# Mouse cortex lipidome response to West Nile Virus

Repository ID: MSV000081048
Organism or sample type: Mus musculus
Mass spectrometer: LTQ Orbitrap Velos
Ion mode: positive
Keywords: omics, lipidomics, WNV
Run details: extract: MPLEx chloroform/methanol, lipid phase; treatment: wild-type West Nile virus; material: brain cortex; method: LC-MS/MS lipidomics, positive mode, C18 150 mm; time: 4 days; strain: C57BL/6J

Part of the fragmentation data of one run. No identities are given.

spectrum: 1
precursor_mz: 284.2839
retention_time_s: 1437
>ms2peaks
128.1118 [21]
150.0618 [25]
157.1345 [27]
164.1294 [23]
165.0787 [20]
166.1494 [25]
171.1684 [28]
178.2259 [21]
185.1241 [25]
192.1791 [24]
199.1302 [23]
200.1088 [22]
213.2437 [23]
227.2606 [33]
228.2000 [23]
247.1928 [86]
248.2048 [334]
249.2008 [530]
265.1731 [21]
266.2197 [605]
267.2017 [1000]
END

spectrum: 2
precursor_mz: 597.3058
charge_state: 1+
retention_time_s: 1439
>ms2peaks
178.9901 [42]
219.1663 [47]
244.2390 [60]
244.9398 [46]
341.3036 [414]
342.3070 [1000]
351.9778 [40]
401.9460 [49]
414.0884 [46]
455.1348 [110]
456.3353 [82]
END

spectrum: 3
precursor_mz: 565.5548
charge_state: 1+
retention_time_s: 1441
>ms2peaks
184.0877 [20]
265.2738 [20]
266.2397 [34]
282.2245 [473]
283.2123 [1000]
284.2588 [583]
425.4246 [28]
505.2260 [20]
548.4197 [21]
END

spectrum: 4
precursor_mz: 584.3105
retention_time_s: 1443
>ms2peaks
147.1289 [71]
171.0266 [66]
172.0776 [74]
185.1251 [109]
189.0863 [66]
209.0127 [99]
298.9525 [71]
321.1761 [70]
341.2440 [223]
342.2700 [134]
365.1939 [195]
408.3728 [80]
411.3858 [139]
415.4581 [62]
417.4909 [99]
419.4195 [122]
439.0453 [157]
442.7401 [1000]
444.4510 [232]
452.4211 [95]
461.2776 [131]
465.1230 [88]
471.0962 [224]
481.5011 [61]
486.4534 [187]
497.2302 [98]
523.5076 [254]
526.3287 [353]
527.2531 [132]
528.1490 [969]
536.4595 [86]
539.3549 [310]
548.2219 [136]
565.5249 [590]
566.3354 [290]
567.3691 [153]
END

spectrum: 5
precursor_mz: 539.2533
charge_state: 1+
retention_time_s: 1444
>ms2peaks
130.8942 [42]
159.0194 [432]
174.9907 [149]
230.9986 [259]
253.0490 [187]
287.1145 [26]
483.2005 [1000]
END

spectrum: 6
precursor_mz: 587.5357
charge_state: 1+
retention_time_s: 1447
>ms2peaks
163.0733 [58]
213.0197 [50]
303.0935 [82]
304.2212 [134]
305.2991 [628]
306.3299 [300]
309.1646 [58]
311.1662 [48]
320.1153 [120]
325.2058 [72]
341.2049 [134]
342.4067 [182]
383.2764 [145]
384.4438 [89]
386.2377 [61]
391.0839 [56]
395.3668 [281]
396.4170 [324]
431.4027 [56]
446.5397 [175]
447.3566 [454]
475.9283 [44]
489.4975 [243]
492.7167 [100]
497.3571 [60]
513.3853 [46]
525.4520 [62]
527.4793 [139]
529.3367 [249]
541.3005 [88]
542.3056 [335]
545.3456 [392]
546.3792 [92]
569.3755 [1000]
570.3686 [475]
578.8911 [155]
END

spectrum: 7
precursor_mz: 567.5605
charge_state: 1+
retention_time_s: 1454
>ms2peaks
184.0677 [109]
227.0543 [167]
229.2352 [31]
230.0000 [37]
251.1566 [116]
283.2746 [275]
284.3401 [125]
285.2394 [216]
286.3134 [74]
312.1351 [22]
342.3015 [78]
346.3580 [32]
355.3768 [76]
357.2366 [63]
389.1876 [111]
392.2567 [39]
406.2003 [69]
419.3896 [125]
426.3269 [828]
455.4683 [68]
467.4609 [91]
477.3778 [109]
495.5306 [498]
531.0994 [56]
533.4040 [43]
539.4915 [95]
549.4190 [1000]
550.7625 [90]
END

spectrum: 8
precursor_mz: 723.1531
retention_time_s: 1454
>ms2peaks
166.9444 [99]
183.9972 [320]
208.0759 [204]
300.0579 [111]
440.2581 [102]
456.1079 [515]
483.1839 [147]
496.2554 [122]
520.4451 [142]
524.3833 [118]
537.5302 [107]
538.5381 [105]
550.2686 [105]
581.5328 [263]
582.5505 [202]
610.3630 [151]
617.6038 [132]
621.3116 [168]
622.4772 [147]
624.5237 [555]
625.5645 [885]
648.9263 [112]
652.5098 [226]
660.6001 [186]
661.2870 [147]
663.3809 [116]
664.6653 [107]
665.4142 [123]
666.7395 [416]
679.3972 [356]
680.2692 [121]
686.7211 [288]
690.5515 [436]
703.8655 [209]
704.4742 [899]
705.5022 [1000]
END

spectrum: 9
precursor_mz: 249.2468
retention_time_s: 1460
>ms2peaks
56.9967 [110]
85.0954 [142]
109.9915 [539]
122.0316 [430]
123.0417 [295]
135.0274 [105]
136.1452 [693]
137.1812 [216]
150.1262 [1000]
151.1285 [392]
164.0795 [483]
164.8917 [286]
167.2168 [86]
178.1337 [521]
179.2216 [768]
192.2000 [153]
206.1165 [150]
221.1439 [290]
END

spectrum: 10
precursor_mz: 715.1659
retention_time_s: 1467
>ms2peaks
97.1086 [24]
98.0975 [20]
184.0727 [1000]
185.0757 [61]
186.0785 [26]
191.1427 [86]
328.9522 [27]
334.0525 [52]
394.4619 [26]
470.1377 [21]
540.8292 [24]
599.2532 [27]
614.2704 [45]
670.3314 [65]
END

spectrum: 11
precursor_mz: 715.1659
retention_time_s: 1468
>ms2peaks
184.0554 [237]
197.0551 [57]
327.0314 [106]
350.1772 [121]
371.0334 [61]
374.2633 [134]
375.1527 [218]
397.2116 [74]
429.9408 [71]
432.3620 [54]
446.0867 [98]
448.2656 [92]
468.3533 [88]
524.3596 [72]
529.4390 [72]
530.3966 [165]
542.3777 [101]
552.2812 [83]
556.2239 [70]
573.4702 [460]
591.4330 [96]
603.3508 [63]
626.5472 [61]
628.2697 [65]
634.3867 [133]
652.6191 [102]
654.4635 [220]
655.4895 [89]
659.3579 [204]
670.7488 [219]
671.6099 [85]
678.3918 [124]
691.5295 [94]
696.4736 [1000]
697.4883 [240]
698.2377 [251]
END

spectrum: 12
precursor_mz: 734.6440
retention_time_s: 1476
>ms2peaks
183.9281 [757]
341.1199 [76]
343.1312 [138]
374.2473 [78]
405.1212 [86]
419.3672 [74]
423.1284 [102]
425.1536 [164]
436.9979 [78]
478.3715 [264]
479.3549 [188]
485.3393 [75]
487.4995 [113]
500.2406 [98]
511.2579 [118]
519.5084 [145]
549.3030 [93]
593.3667 [170]
594.3685 [204]
605.2854 [101]
611.1906 [82]
635.0568 [108]
646.9590 [129]
660.3704 [142]
673.3041 [76]
674.2383 [227]
675.4784 [213]
676.4607 [147]
691.6021 [157]
698.6729 [213]
702.4259 [101]
703.5171 [149]
716.3894 [1000]
717.3815 [264]
724.8795 [94]
725.9338 [137]
END

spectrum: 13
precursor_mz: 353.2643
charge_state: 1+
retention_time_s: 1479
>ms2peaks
127.0705 [101]
143.0088 [84]
210.8764 [375]
230.1668 [140]
239.1222 [239]
241.0494 [109]
247.1918 [340]
261.2099 [207]
268.9264 [124]
280.9026 [132]
289.3007 [291]
293.0732 [138]
295.2749 [208]
308.3846 [130]
309.3042 [99]
317.3614 [351]
335.2807 [1000]
END

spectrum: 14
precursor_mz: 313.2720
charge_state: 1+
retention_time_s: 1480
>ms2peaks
81.0853 [140]
83.0869 [143]
95.1156 [202]
97.0929 [105]
109.1037 [204]
111.1447 [77]
123.0867 [198]
125.1399 [96]
137.0370 [144]
139.0625 [32]
151.1392 [79]
165.1676 [61]
221.1762 [100]
239.1870 [903]
257.1898 [1000]
313.2674 [981]
END

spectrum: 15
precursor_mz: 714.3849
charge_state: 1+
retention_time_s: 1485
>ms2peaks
613.3463 [149]
616.5972 [25]
629.1511 [22]
654.4998 [20]
669.3672 [1000]
670.4683 [30]
671.4978 [23]
END

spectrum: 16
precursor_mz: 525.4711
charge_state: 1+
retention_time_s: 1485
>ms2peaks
104.1067 [384]
105.1104 [86]
112.9963 [45]
117.1529 [46]
125.1519 [54]
128.9520 [89]
154.1214 [218]
171.1486 [657]
184.0726 [828]
184.1596 [46]
185.0768 [139]
239.0457 [308]
276.8116 [55]
337.0234 [214]
349.1717 [51]
393.0842 [81]
413.0547 [78]
435.3925 [125]
453.9628 [49]
469.1152 [1000]
470.1147 [61]
484.1566 [46]
488.8777 [51]
END

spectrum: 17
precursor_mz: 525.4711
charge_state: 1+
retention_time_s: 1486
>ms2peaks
435.3568 [1000]
462.3979 [28]
465.3069 [38]
467.3279 [52]
469.1872 [154]
480.4341 [53]
493.4194 [101]
507.3437 [181]
508.4164 [53]
END

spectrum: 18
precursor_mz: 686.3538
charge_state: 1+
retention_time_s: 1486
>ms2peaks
94.0915 [39]
107.9342 [42]
115.8488 [52]
128.9527 [96]
139.0980 [45]
149.0444 [200]
184.0726 [1000]
191.1442 [83]
220.9323 [45]
221.0831 [138]
224.9029 [41]
225.0410 [91]
264.1364 [52]
285.0082 [69]
329.1080 [46]
343.0143 [63]
357.0645 [52]
359.0272 [156]
360.0280 [51]
361.0237 [122]
569.8670 [38]
667.5464 [50]
678.2441 [55]
END

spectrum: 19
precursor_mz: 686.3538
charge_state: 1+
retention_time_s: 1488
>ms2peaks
184.1203 [241]
222.0336 [182]
265.2522 [80]
283.1423 [187]
307.2888 [103]
342.0870 [270]
355.0711 [158]
357.1670 [155]
368.2436 [209]
403.0776 [80]
429.1814 [597]
430.1626 [661]
431.2072 [977]
442.3226 [76]
445.1843 [186]
452.3869 [154]
454.4488 [93]
479.3768 [89]
513.4853 [74]
514.4448 [390]
536.5845 [116]
545.5919 [74]
546.4383 [137]
572.4984 [224]
604.6462 [305]
625.6645 [305]
627.4210 [494]
628.5623 [198]
640.0299 [264]
641.5071 [160]
643.7361 [283]
644.3813 [123]
658.5468 [170]
667.3436 [138]
668.4180 [1000]
669.5126 [437]
END

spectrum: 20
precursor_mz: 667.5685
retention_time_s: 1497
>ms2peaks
173.1870 [175]
241.1857 [135]
279.2635 [124]
294.1713 [558]
296.2693 [281]
298.1278 [174]
311.2343 [139]
317.0636 [133]
354.3956 [230]
371.2047 [230]
386.1779 [538]
387.2067 [371]
421.1139 [185]
461.2777 [147]
505.3551 [249]
506.5237 [147]
527.3876 [408]
533.3588 [164]
538.1060 [157]
567.4310 [116]
568.5568 [168]
582.3008 [315]
587.4669 [122]
591.5341 [191]
593.3231 [482]
607.3397 [348]
608.1060 [118]
609.4460 [1000]
610.0593 [121]
611.1320 [144]
624.3367 [229]
631.5496 [394]
633.7836 [114]
635.9230 [125]
649.5483 [304]
650.3741 [436]
END

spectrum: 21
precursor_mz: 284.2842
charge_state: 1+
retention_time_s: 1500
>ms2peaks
114.0876 [20]
151.0517 [23]
157.1670 [26]
164.0923 [33]
165.1678 [21]
178.1277 [21]
186.1970 [21]
199.1501 [32]
213.2285 [25]
214.2550 [21]
228.2498 [26]
247.2170 [69]
248.2455 [260]
249.2127 [514]
266.2531 [434]
267.2528 [1000]
END

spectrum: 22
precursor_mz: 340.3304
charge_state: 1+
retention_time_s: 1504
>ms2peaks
95.0852 [756]
97.1011 [650]
98.8973 [514]
99.9164 [500]
106.8613 [608]
108.8768 [493]
109.1005 [1000]
282.2791 [638]
302.9352 [556]
END

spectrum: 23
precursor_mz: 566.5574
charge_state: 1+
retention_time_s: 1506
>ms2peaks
183.9507 [104]
199.0353 [90]
203.0627 [76]
206.2094 [72]
264.3279 [59]
273.9780 [64]
283.0956 [89]
284.3038 [113]
299.2175 [136]
302.0964 [86]
305.8748 [124]
308.0509 [156]
316.3918 [128]
340.0045 [41]
340.8036 [49]
407.4635 [88]
420.3322 [157]
421.8048 [102]
425.2881 [459]
431.3259 [86]
464.4222 [125]
469.3660 [521]
478.1387 [227]
480.9580 [111]
496.4833 [190]
501.8521 [81]
503.3808 [109]
504.6812 [85]
505.3009 [139]
506.3715 [309]
508.2073 [73]
523.1930 [90]
530.4360 [335]
534.2495 [238]
539.8701 [56]
548.5269 [1000]
END

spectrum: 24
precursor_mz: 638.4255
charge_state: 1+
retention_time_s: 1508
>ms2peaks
147.1172 [21]
165.0304 [73]
167.9793 [33]
194.0203 [43]
297.1224 [20]
298.0830 [20]
298.1255 [33]
302.2187 [22]
337.0239 [51]
338.0275 [27]
341.3024 [28]
353.1859 [189]
354.0678 [27]
354.1900 [268]
372.1232 [34]
393.0852 [92]
394.0883 [109]
449.2406 [23]
465.2333 [63]
470.1204 [32]
525.1777 [120]
526.1795 [458]
526.2834 [81]
581.2332 [150]
581.3160 [26]
582.2370 [1000]
582.3168 [153]
END

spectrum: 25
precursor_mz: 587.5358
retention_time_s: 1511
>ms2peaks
196.9414 [81]
295.3224 [72]
299.0137 [72]
306.0540 [105]
308.1865 [106]
309.2314 [216]
312.8663 [344]
341.4052 [171]
355.3562 [88]
367.1914 [73]
391.2296 [76]
392.2823 [260]
393.0955 [71]
401.2874 [102]
402.3716 [100]
427.2366 [73]
432.2732 [73]
441.2921 [80]
447.2365 [264]
489.4040 [1000]
493.4765 [106]
496.2240 [111]
499.3843 [176]
502.1253 [169]
513.4102 [118]
525.6842 [112]
529.2975 [213]
531.3535 [276]
534.5388 [92]
543.6121 [211]
544.3934 [408]
545.3383 [294]
553.4506 [68]
555.5005 [71]
569.4239 [777]
570.4068 [611]
END

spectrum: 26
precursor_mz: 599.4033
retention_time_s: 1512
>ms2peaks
162.9870 [22]
189.8724 [21]
219.1737 [824]
220.1770 [1000]
221.1801 [337]
285.0215 [29]
295.1410 [21]
313.2726 [35]
344.1989 [74]
353.1892 [28]
393.2104 [20]
429.8534 [22]
429.8978 [24]
459.1700 [23]
515.0927 [23]
END

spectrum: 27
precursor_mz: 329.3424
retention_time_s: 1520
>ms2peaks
98.9839 [1000]
107.9222 [66]
174.9926 [83]
184.2047 [145]
185.2094 [120]
187.1101 [99]
188.8480 [52]
268.2657 [98]
292.7170 [56]
END

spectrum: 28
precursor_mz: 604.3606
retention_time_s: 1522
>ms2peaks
166.0219 [107]
167.0256 [22]
168.0260 [11]
219.1736 [28]
220.1770 [35]
221.1800 [8]
242.1589 [5]
301.2104 [53]
326.2420 [225]
348.1871 [13]
384.1892 [26]
385.1914 [62]
386.1937 [40]
604.3614 [1000]
END

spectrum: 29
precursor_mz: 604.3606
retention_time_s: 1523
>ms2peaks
165.0244 [31]
166.0604 [245]
166.9797 [128]
219.2459 [41]
241.1104 [58]
246.1812 [38]
247.2585 [61]
263.1537 [28]
265.1699 [240]
266.1897 [38]
301.1468 [52]
326.3212 [457]
335.3045 [48]
341.2100 [27]
348.3968 [39]
384.1020 [302]
385.1549 [1000]
386.2303 [421]
404.3446 [49]
428.2342 [49]
488.6870 [43]
519.2811 [37]
529.4554 [29]
547.4202 [29]
560.7214 [28]
576.3506 [38]
585.5540 [66]
586.4365 [88]
END

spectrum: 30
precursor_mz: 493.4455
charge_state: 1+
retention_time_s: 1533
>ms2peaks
142.1531 [24]
421.3892 [113]
432.9742 [25]
433.9460 [21]
435.3886 [1000]
448.3115 [61]
475.3022 [87]
END

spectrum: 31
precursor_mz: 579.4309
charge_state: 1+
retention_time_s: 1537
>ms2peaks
301.1686 [1000]
392.3477 [44]
393.2925 [101]
561.4695 [42]
END

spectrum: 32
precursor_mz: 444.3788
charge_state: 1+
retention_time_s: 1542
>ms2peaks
109.0850 [36]
201.0339 [43]
230.0940 [26]
240.8867 [71]
270.8958 [30]
283.2439 [39]
296.0511 [26]
301.2603 [41]
307.6888 [62]
308.7605 [73]
311.3837 [113]
321.1067 [58]
325.3546 [89]
328.2403 [68]
341.1063 [36]
346.2443 [59]
359.1010 [30]
359.9857 [119]
374.3688 [27]
381.3537 [802]
384.0362 [87]
385.6621 [27]
386.2802 [64]
398.3368 [141]
399.3643 [1000]
400.2409 [28]
401.3562 [84]
402.2968 [34]
403.1065 [36]
408.3159 [34]
416.3851 [57]
418.1429 [36]
426.3320 [370]
427.2955 [355]
427.9848 [66]
428.9785 [47]
END

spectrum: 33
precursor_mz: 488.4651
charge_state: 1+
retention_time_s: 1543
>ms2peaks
145.9973 [8]
176.9918 [39]
195.0023 [10]
232.2260 [8]
302.3049 [7]
427.2562 [8]
445.2672 [220]
471.3215 [7]
488.4660 [1000]
END

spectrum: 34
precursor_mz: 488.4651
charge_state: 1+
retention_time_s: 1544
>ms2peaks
334.3385 [22]
427.3558 [76]
432.3294 [21]
443.3783 [23]
445.2697 [1000]
446.3428 [98]
470.3481 [77]
471.4286 [101]
472.4800 [31]
479.9251 [45]
END

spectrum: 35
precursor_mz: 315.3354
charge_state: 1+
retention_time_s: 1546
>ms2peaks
115.0993 [27]
137.0952 [28]
155.0468 [28]
165.1224 [118]
174.1779 [31]
175.2014 [119]
183.1964 [49]
187.0887 [270]
189.1980 [52]
200.0568 [25]
201.1991 [52]
213.1933 [108]
217.0005 [79]
223.1025 [85]
229.2045 [71]
241.1716 [290]
242.8996 [30]
253.1210 [124]
255.2683 [107]
259.2095 [108]
262.1314 [56]
266.8728 [78]
269.2070 [143]
271.1625 [86]
271.7874 [27]
273.2918 [74]
275.2746 [131]
279.1885 [174]
287.1820 [35]
297.3281 [1000]
298.1263 [144]
END

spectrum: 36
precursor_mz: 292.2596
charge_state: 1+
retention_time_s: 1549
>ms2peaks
93.0693 [49]
95.0852 [76]
100.0664 [41]
109.1008 [71]
123.0806 [42]
128.9532 [60]
151.1100 [44]
161.9107 [40]
209.1317 [37]
222.1592 [70]
244.2022 [30]
246.0006 [43]
274.1815 [69]
275.1986 [101]
292.2605 [1000]
END

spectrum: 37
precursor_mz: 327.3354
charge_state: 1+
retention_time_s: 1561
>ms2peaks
133.0635 [44]
137.1080 [40]
171.0190 [25]
174.9464 [109]
197.1376 [47]
201.1986 [23]
206.9993 [25]
211.1909 [36]
212.2718 [43]
225.0749 [26]
248.8671 [34]
250.9797 [1000]
253.2850 [104]
267.1365 [64]
268.1965 [66]
280.1866 [82]
281.1958 [407]
282.0265 [108]
282.8812 [99]
284.2076 [45]
291.1752 [58]
295.2669 [79]
299.9497 [24]
309.1799 [424]
END

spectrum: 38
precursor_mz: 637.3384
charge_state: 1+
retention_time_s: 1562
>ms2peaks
165.0308 [153]
229.0981 [27]
239.0826 [22]
241.0618 [78]
297.1243 [133]
353.1868 [1000]
393.0850 [22]
469.1543 [22]
525.1514 [23]
525.2187 [272]
581.1957 [36]
581.2800 [938]
637.3412 [864]
END

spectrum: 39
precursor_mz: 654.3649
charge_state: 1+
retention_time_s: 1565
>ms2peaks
220.1624 [228]
227.0847 [49]
234.1351 [246]
316.2325 [116]
341.3372 [276]
350.8932 [100]
370.2299 [110]
397.8829 [658]
428.1874 [200]
493.2513 [237]
513.3008 [25]
550.1002 [203]
555.8325 [87]
556.4630 [121]
567.4177 [302]
592.1076 [60]
593.1500 [1000]
594.3488 [460]
596.0557 [136]
598.3839 [215]
610.1879 [124]
624.5970 [366]
636.2242 [61]
END

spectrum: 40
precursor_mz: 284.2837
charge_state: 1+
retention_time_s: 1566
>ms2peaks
138.1442 [22]
143.1564 [28]
150.0418 [24]
151.1814 [26]
157.1239 [21]
164.1540 [22]
165.1328 [24]
171.1522 [20]
178.1651 [20]
185.2373 [31]
193.2293 [20]
199.1575 [36]
214.1297 [21]
227.2290 [31]
228.2559 [21]
247.2428 [57]
248.2275 [417]
249.2194 [517]
265.2674 [26]
266.2231 [718]
267.2075 [1000]
END
